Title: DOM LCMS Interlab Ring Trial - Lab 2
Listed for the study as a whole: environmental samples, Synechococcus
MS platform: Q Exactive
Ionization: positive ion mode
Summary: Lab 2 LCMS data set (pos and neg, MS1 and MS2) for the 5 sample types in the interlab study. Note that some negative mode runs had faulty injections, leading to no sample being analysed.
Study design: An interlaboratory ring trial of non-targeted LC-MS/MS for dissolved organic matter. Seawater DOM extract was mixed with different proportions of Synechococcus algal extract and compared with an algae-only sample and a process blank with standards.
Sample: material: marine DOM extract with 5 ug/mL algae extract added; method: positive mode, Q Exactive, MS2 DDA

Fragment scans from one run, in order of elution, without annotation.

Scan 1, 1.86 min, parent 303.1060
strong (>30%): 303.1057
weak (<5%): 74.0602 83.0495 84.0448 86.0606 95.0498 110.0609 111.0447 116.0714 128.0710 135.0448 152.0714 166.0868 167.0822 170.0817 182.0822 186.0220 209.0925 243.1354 271.1303 285.1226 285.1488

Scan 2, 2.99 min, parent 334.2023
strong (>30%): 334.2020
weak (<5%): 110.0968 111.0444 113.0600 120.0809 140.1071 153.0545 164.1436 169.0858 196.1298 228.0656 253.1069 271.1175 274.1060 281.1020 292.1549 293.1500 299.1125 316.1166 316.1559 316.1924 317.1187

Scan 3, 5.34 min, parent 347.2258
strong (>30%): 347.2272
medium (5-30%): 55.0545 69.0699 81.0701 83.0857 93.0703 95.0859 97.1015 105.0702 107.0859 109.0650 109.1015 119.0859 133.1007 145.1042 189.1639 227.1056 241.1239 287.1309 301.1461 315.1308 329.1411

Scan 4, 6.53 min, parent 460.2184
strong (>30%): 109.0650 167.0698 181.0862 273.1133 287.1294 291.1237 301.1082 305.1403 315.1239 319.1190 333.1353 347.1504 351.1457 361.1295 365.1614 375.1448 379.1385 393.1549 407.1697 411.1695 425.1842 460.2152

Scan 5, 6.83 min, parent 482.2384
strong (>30%): 81.0701 89.0422 93.0702 95.0859 97.0652 107.0861 109.0651 121.1015 327.1230 327.1556 355.1539 369.1702 387.1346 387.1849 397.1630 405.1476 415.1801 429.1848 433.1470 433.1896 447.2036 465.2223

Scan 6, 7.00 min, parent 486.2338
strong (>30%): 271.1335 299.1286 303.1240 313.1450 327.1244 331.1191 331.1559 341.1395 345.1349 359.1508 363.1449 373.1664 377.1620 387.1432 391.1783 405.1541 409.1933 419.1702 437.1855 451.1980 469.2122 486.2280

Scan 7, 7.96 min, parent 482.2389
strong (>30%): 433.1829 446.2661 447.1911 482.2426
medium (5-30%): 83.0492 95.0858 97.0652 99.0446 107.0859 109.0651 109.1013 115.0761 135.0802 145.1013 327.1599 355.1542 373.1643 387.1782 391.1687 415.1677 444.2657 465.2104

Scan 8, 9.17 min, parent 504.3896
strong (>30%): 504.3887
medium (5-30%): 57.0702 69.0699 81.0701 95.0859 97.0652 99.0444 101.0601 107.0858 109.0654 109.1015 111.0448 113.0599 121.1013 123.0806 123.1166 137.0960
weak (<5%): 71.0857 111.0809 115.0754 135.0806 169.0860

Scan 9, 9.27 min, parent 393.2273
strong (>30%): 393.2243
medium (5-30%): 69.0699 81.0701 83.0857 85.0650 93.0702 95.0858 97.0652 107.0856 109.0650 109.1014 113.0600 119.0856 121.1014 123.0806 133.1013 137.0959 159.1170 179.1065 283.1693 333.2070 361.2028
